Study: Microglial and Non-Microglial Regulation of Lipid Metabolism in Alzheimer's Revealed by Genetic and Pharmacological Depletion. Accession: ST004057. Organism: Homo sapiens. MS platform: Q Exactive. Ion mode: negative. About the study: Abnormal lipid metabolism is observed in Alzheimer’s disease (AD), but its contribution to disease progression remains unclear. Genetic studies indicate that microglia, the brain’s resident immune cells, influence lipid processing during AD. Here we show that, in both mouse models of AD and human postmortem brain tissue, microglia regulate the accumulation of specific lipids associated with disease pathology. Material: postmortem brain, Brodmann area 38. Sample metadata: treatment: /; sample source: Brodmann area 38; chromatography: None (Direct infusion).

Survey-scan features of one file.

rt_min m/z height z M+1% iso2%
1.04 808.659 1.2e5 - - -
1.07 860.534 2.8e5 - - -
1.07 804.532 2.1e5 - - -
1.07 699.490 1.5e5 1 32 -
1.07 760.533 1.3e5 - - -
1.07 574.309 1.1e5 - - -
1.07 893.529 1.1e5 - - -
1.10 678.397 1.2e5 - - -
1.12 826.550 1.3e5 - - -
1.15 748.470 4.0e5 1 34 20
1.15 711.472 2.9e5 - - -
1.16 780.511 3.8e5 1 25 -
1.16 792.549 2.8e5 1 49 -
1.16 901.619 2.4e5 - - -
1.16 862.601 2.4e5 - - -
1.16 828.569 2.1e5 1 52 -
1.16 922.649 1.4e5 - - -
1.16 860.584 1.4e5 - - -
1.16 743.535 1.2e5 - - -
1.16 754.568 1.1e5 - - -
1.16 605.867 1.1e5 - - -
1.17 766.532 6.3e5 1 57 15
1.17 748.981 5.3e5 - - -
1.17 778.569 5.2e5 - - -
1.17 700.521 4.7e5 1 48 -
1.17 776.554 4.6e5 1 48 -
1.17 774.535 4.6e5 - - -
1.17 786.560 4.4e5 - - -
1.17 843.587 3.7e5 - - -
1.17 868.594 3.1e5 - - -
1.17 894.616 2.9e5 - - -
1.17 794.562 2.8e5 - - -
1.17 810.557 2.5e5 - - -
1.17 762.499 1.9e5 2 55 -
1.17 941.796 1.7e5 1 70 -
1.17 806.491 1.6e5 - - -
1.17 824.654 1.4e5 - - -
1.17 830.584 1.4e5 - - -
1.17 822.572 1.3e5 - - -
1.17 856.599 1.3e5 - - -
1.17 577.436 1.3e5 - - -
1.17 581.948 1.3e5 2 81 -
1.17 710.966 1.3e5 - - -
1.17 716.517 1.2e5 1 70 -
1.17 855.494 1.2e5 - - -
1.18 572.303 1.4e6 - - -
1.18 750.537 8.5e5 - - -
1.18 726.537 8.5e5 1 46 -
1.18 724.479 6.8e5 - - -
1.18 748.519 5.4e5 - - -
1.18 807.528 4.5e5 - - -
1.18 602.313 3.6e5 1 32 -
1.18 850.548 3.5e5 - - -
1.18 918.654 3.2e5 1 45 -
1.18 870.615 3.0e5 - - -
1.18 701.506 2.9e5 1 53 -
1.18 564.530 2.7e5 - - -
1.18 788.574 2.5e5 - - -
1.18 812.573 2.4e5 - - -
1.18 596.466 2.4e5 1 37 -
1.18 722.463 2.2e5 - - -
1.18 764.516 2.1e5 - - -
1.18 629.369 2.1e5 1 32 -
1.18 646.608 2.1e5 1 55 -
1.18 564.274 2.1e5 1 39 -
1.18 730.496 1.9e5 - - -
1.18 744.510 1.9e5 - - -
1.18 857.460 1.9e5 - - -
1.18 818.526 1.7e5 - - -
1.18 782.528 1.7e5 1 54 -
1.18 752.554 1.6e5 1 62 -
1.18 678.398 1.5e5 - - -
1.18 678.458 1.4e5 - - -
1.18 593.404 1.3e5 - - -
1.18 741.377 1.2e5 - - -
1.18 785.510 1.1e5 - - -
1.19 737.487 1.1e6 2 78 -
1.19 775.542 5.1e5 - - -
1.19 742.532 2.4e5 - - -
1.19 699.471 2.1e5 - - -
1.19 752.003 1.9e5 2 67 -
1.19 728.554 1.8e5 1 57 -
1.19 931.629 1.5e5 - - -
1.19 796.512 1.4e5 - - -
1.19 848.629 1.4e5 - - -
1.19 880.601 1.4e5 - - -
1.19 856.503 1.3e5 - - -
1.19 773.546 1.3e5 - - -
1.19 982.835 1.1e5 - - -
1.24 789.577 1.3e5 - - -
1.24 885.586 1.1e5 - - -
1.24 592.358 1.1e5 - - -
1.25 747.472 3.4e5 - - -
1.25 834.576 2.5e5 - - -
1.25 844.599 2.3e5 - - -
1.25 620.915 1.9e5 - - -
1.25 744.510 1.5e5 - - -
1.25 878.489 1.4e5 - - -
1.25 699.974 1.4e5 - - -
1.25 762.514 1.3e5 - - -
1.25 756.511 1.2e5 - - -
1.25 622.481 1.1e5 - - -
1.26 826.552 1.3e5 - - -
1.26 685.584 1.2e5 - - -
1.32 722.464 1.8e5 - - -
1.32 606.374 1.7e5 1 44 -
1.32 798.557 1.2e5 - - -
1.33 710.463 1.5e5 - - -
1.33 740.506 1.2e5 - - -
1.33 594.875 1.1e5 - - -
1.33 941.796 2.0e5 - - -
1.33 897.577 1.1e5 - - -
1.34 746.502 1.7e5 - - -
1.34 686.851 1.1e5 - - -
1.36 556.312 1.2e5 - - -
1.36 683.495 1.1e5 - - -
1.37 762.498 1.3e5 - - -
1.42 922.649 2.6e5 - - -
1.42 834.480 1.5e5 - - -
1.42 684.535 1.2e5 - - -
1.42 854.578 1.1e5 - - -
1.42 603.317 1.1e5 - - -
1.42 892.922 1.1e5 - - -
1.46 722.508 1.1e5 - - -
1.48 594.373 1.5e5 - - -
1.48 907.526 1.3e5 - - -
1.49 788.574 2.8e5 - - -
1.49 826.671 1.4e5 - - -
1.49 678.459 1.3e5 - - -
1.49 715.500 1.2e5 - - -
1.49 585.483 1.2e5 - - -
1.49 659.379 1.2e5 - - -
1.51 726.365 1.4e5 - - -
1.53 710.966 1.6e5 - - -
1.53 824.654 1.4e5 - - -
1.53 762.498 1.3e5 2 88 -
1.53 605.867 1.1e5 - - -
1.55 826.551 1.5e5 - - -
1.55 699.973 1.3e5 1 44 -
1.55 728.506 1.2e5 - - -
1.56 761.989 2.0e5 - - -
1.56 734.465 1.3e5 - - -
1.56 788.506 1.2e5 - - -
1.57 974.778 4.0e5 - - -
1.57 972.825 2.4e5 - - -
1.57 772.516 1.7e5 - - -
1.57 760.480 1.6e5 - - -
1.57 678.398 1.5e5 - - -
1.57 797.543 1.2e5 - - -
1.57 909.632 1.1e5 - - -
1.58 810.557 3.1e5 - - -
1.61 722.464 1.3e5 - - -
1.62 586.491 2.4e5 - - -
1.62 751.500 2.4e5 - - -
1.62 872.529 1.2e5 - - -
1.62 577.436 1.2e5 - - -
1.62 816.525 1.2e5 - - -
1.62 766.509 1.1e5 - - -
1.63 796.512 1.5e5 - - -
1.63 845.603 1.3e5 - - -
1.63 698.464 1.3e5 - - -
1.63 592.358 1.2e5 - - -
1.63 822.572 1.1e5 - - -
1.63 831.530 1.1e5 - - -
1.67 752.506 1.1e5 - - -
1.71 727.501 4.5e5 - - -
1.71 711.472 3.1e5 - - -
1.71 722.464 2.2e5 - - -
1.71 772.515 1.8e5 - - -
1.71 760.480 1.6e5 - - -
1.71 734.965 1.4e5 - - -
1.71 605.867 1.4e5 - - -
1.71 808.659 1.3e5 - - -
1.71 872.629 1.1e5 - - -
1.71 759.472 1.1e5 - - -
1.72 710.463 2.1e5 - - -
1.72 781.528 1.4e5 - - -
1.73 918.655 3.4e5 1 47 -
1.73 862.601 2.8e5 - - -
1.73 788.574 2.3e5 - - -
1.73 795.565 1.9e5 - - -
1.73 678.458 1.1e5 - - -
1.73 770.499 1.1e5 - - -
1.73 686.852 1.1e5 - - -
1.74 811.561 1.6e5 - - -
1.79 603.317 1.3e5 - - -
1.79 599.494 1.1e5 - - -
1.79 770.563 1.1e5 - - -
1.79 905.510 1.1e5 - - -
1.84 788.574 2.2e5 - - -
1.84 822.555 1.4e5 - - -
1.88 870.550 1.3e5 - - -
1.88 820.556 1.1e5 - - -
1.88 606.875 1.1e5 - - -
1.89 810.556 2.7e5 - - -
1.89 744.548 2.1e5 1 33 -
1.89 851.556 1.7e5 - - -
1.89 826.549 1.7e5 - - -
1.90 789.578 1.2e5 - - -
1.93 617.365 1.1e5 - - -
2.00 722.966 1.8e5 - - -
2.00 576.442 1.5e5 - - -
2.01 737.487 1.2e6 - - -
2.01 736.479 1.1e6 - - -
2.01 738.494 9.5e5 2 63 -
2.01 725.487 9.0e5 - - -
2.01 620.413 7.9e5 - - -
2.01 726.997 7.1e5 - - -
2.01 749.487 7.0e5 2 81 -
2.01 888.558 6.5e5 - - -
2.01 748.480 6.0e5 - - -
2.01 735.471 4.3e5 2 122 -
2.01 712.981 4.3e5 - - -
2.01 894.616 3.8e5 - - -
2.01 853.571 3.8e5 - - -
2.01 711.973 3.7e5 - - -
2.01 810.559 2.5e5 - - -
2.01 788.574 2.4e5 1 50 -
2.01 830.526 2.4e5 - - -
2.01 752.004 2.3e5 - - -
2.01 828.569 2.2e5 - - -
2.01 821.509 2.2e5 - - -
2.01 701.524 2.1e5 - - -
2.01 796.512 1.9e5 - - -
2.01 834.479 1.7e5 - - -
2.01 587.496 1.6e5 - - -
2.01 728.506 1.5e5 - - -
2.01 762.995 1.5e5 - - -
2.01 628.538 1.5e5 - - -
2.01 826.553 1.5e5 - - -
2.01 678.398 1.5e5 - - -
2.01 788.586 1.4e5 - - -
2.01 848.629 1.3e5 - - -
2.01 678.458 1.3e5 - - -
2.01 909.631 1.1e5 - - -
2.01 957.780 1.1e5 1 55 -
2.02 710.966 1.3e5 - - -
2.08 782.529 1.5e5 - - -
2.08 678.457 1.1e5 - - -
2.08 723.973 5.0e5 - - -
2.08 935.660 2.2e5 - - -
2.08 620.914 2.1e5 - - -
2.08 581.948 1.5e5 2 86 -
2.08 594.875 1.3e5 - - -
2.08 970.930 1.1e5 - - -
2.09 700.477 1.2e5 - - -
2.10 762.497 1.5e5 - - -
2.10 880.601 1.4e5 - - -
2.11 748.469 2.4e5 - - -
2.11 780.524 1.9e5 - - -
2.12 714.996 1.3e5 - - -
2.12 741.377 1.1e5 - - -
2.13 788.575 2.6e5 - - -
2.13 901.619 2.3e5 - - -
2.13 730.496 1.6e5 - - -
2.13 796.512 1.6e5 - - -
2.13 875.604 1.4e5 - - -
2.13 863.649 1.4e5 1 56 -
2.13 678.458 1.4e5 - - -
2.13 903.597 1.3e5 - - -
2.13 702.509 1.3e5 - - -
2.13 860.585 1.2e5 - - -
2.13 866.497 1.1e5 - - -
2.15 888.558 8.3e5 - - -
2.15 678.398 1.6e5 - - -
2.15 826.553 1.4e5 1 69 -
2.15 609.944 1.4e5 - - -
2.15 752.553 1.2e5 - - -
2.15 885.587 1.1e5 - - -
2.17 834.555 5.8e5 - - -
2.17 786.558 4.0e5 - - -
2.17 593.867 1.2e5 - - -
2.17 775.928 1.1e5 - - -
2.21 593.403 1.1e5 - - -
2.22 714.492 2.0e5 - - -
2.22 760.480 1.9e5 - - -
2.32 788.574 2.1e5 1 50 -
2.32 811.561 1.4e5 - - -
2.32 844.555 1.1e5 - - -
2.33 699.472 1.9e5 - - -
2.33 791.532 1.3e5 - - -
2.33 919.665 1.2e5 - - -
2.33 714.996 1.2e5 - - -
2.35 780.524 1.7e5 - - -
2.35 898.646 1.4e5 - - -
2.35 826.550 1.3e5 - - -
2.35 772.517 1.8e5 - - -
2.36 810.559 2.4e5 - - -
2.36 678.458 1.3e5 - - -
2.38 659.940 1.2e5 - - -
2.39 605.868 1.7e5 - - -
2.39 752.554 1.7e5 - - -
2.39 796.512 1.6e5 - - -
2.39 699.490 1.3e5 - - -
2.39 876.581 1.2e5 - - -
2.40 806.541 1.1e5 - - -
2.42 762.496 1.6e5 - - -
2.43 716.516 1.7e5 - - -
2.43 754.568 1.5e5 - - -
2.43 745.551 1.1e5 - - -
2.48 862.646 2.2e5 - - -
2.48 826.548 1.6e5 - - -
2.49 788.575 2.4e5 1 49 -
2.49 870.551 1.9e5 - - -
2.49 855.494 1.7e5 - - -
2.49 605.867 1.5e5 2 98 -
2.49 830.584 1.4e5 - - -
2.49 698.464 1.4e5 - - -
2.49 603.317 1.4e5 - - -
2.49 685.585 1.1e5 - - -
2.51 857.461 2.0e5 - - -
2.51 760.981 1.9e5 - - -
2.51 805.514 1.3e5 - - -
2.51 909.633 1.2e5 - - -
2.51 798.557 1.1e5 - - -
2.51 728.506 1.1e5 - - -
2.52 834.555 6.7e5 - - -
2.52 735.974 3.5e5 - - -
2.52 620.915 2.4e5 - - -
2.52 810.559 2.4e5 - - -
2.52 780.524 2.2e5 - - -
2.52 594.374 1.6e5 - - -
2.52 931.628 1.5e5 - - -
2.52 752.553 1.1e5 - - -
2.53 576.949 1.2e5 - - -
2.54 761.487 2.2e5 - - -
2.54 692.936 2.1e5 - - -
2.54 941.796 1.7e5 - - -
2.54 742.933 1.6e5 - - -
2.54 880.601 1.1e5 - - -
2.56 748.479 4.6e5 - - -
2.56 788.575 2.2e5 - - -
2.56 844.599 1.9e5 - - -
2.56 678.459 1.3e5 - - -
2.56 789.502 1.1e5 - - -
2.56 745.496 4.2e5 - - -
2.56 760.480 1.9e5 - - -
2.56 826.550 1.4e5 - - -
2.56 834.479 1.2e5 - - -
2.56 576.442 1.2e5 - - -
2.56 942.800 1.1e5 - - -
2.57 688.476 1.6e5 - - -
2.57 808.659 1.4e5 - - -
2.57 822.572 1.2e5 - - -
2.57 647.611 1.1e5 - - -
2.61 810.555 2.5e5 - - -
2.63 918.659 2.8e5 1 60 -
2.63 941.796 1.8e5 - - -
2.63 699.471 1.6e5 - - -
2.63 773.546 1.3e5 - - -
2.63 565.514 1.3e5 - - -
2.63 907.526 1.2e5 - - -
2.63 743.536 1.2e5 - - -
2.63 725.932 1.1e5 - - -
2.63 921.645 6.7e5 1 34 -
2.63 723.472 6.1e5 - - -
2.63 739.501 4.6e5 2 74 -
2.63 853.571 3.5e5 - - -
2.63 711.472 3.1e5 - - -
2.63 892.636 2.9e5 - - -
2.63 810.559 2.8e5 - - -
2.63 819.510 2.7e5 - - -
2.63 901.619 2.6e5 - - -
2.63 930.625 2.5e5 - - -
2.63 852.835 2.3e5 - - -
2.63 784.507 2.3e5 - - -
2.63 734.465 2.2e5 - - -
2.63 744.548 2.1e5 - - -
2.63 659.940 1.9e5 - - -
2.63 642.940 1.9e5 - - -
2.63 752.003 1.9e5 - - -
2.63 982.835 1.9e5 - - -
2.63 863.603 1.8e5 - - -
2.63 826.552 1.8e5 - - -
2.63 806.540 1.7e5 - - -
2.63 758.491 1.7e5 - - -
2.63 576.949 1.6e5 - - -
2.63 650.397 1.5e5 - - -
2.63 796.511 1.5e5 - - -
2.63 856.502 1.4e5 - - -
2.63 792.929 1.3e5 - - -
2.63 760.941 1.2e5 - - -
2.63 825.925 1.2e5 - - -
2.63 860.585 1.2e5 - - -
2.63 765.560 1.2e5 - - -
2.63 567.530 1.2e5 - - -
2.63 915.581 1.2e5 - - -
2.63 824.571 1.1e5 - - -
2.63 756.376 1.1e5 - - -
2.63 825.576 1.1e5 - - -
2.64 709.937 1.3e5 - - -
2.70 827.450 1.6e5 - - -
2.70 722.966 1.6e5 - - -
2.70 625.938 1.1e5 - - -
2.71 606.373 1.6e5 - - -
2.73 788.575 2.7e5 - - -
2.73 678.458 1.2e5 - - -
2.74 573.307 5.0e5 - - -
2.74 761.989 2.4e5 - - -
2.74 710.463 2.1e5 - - -
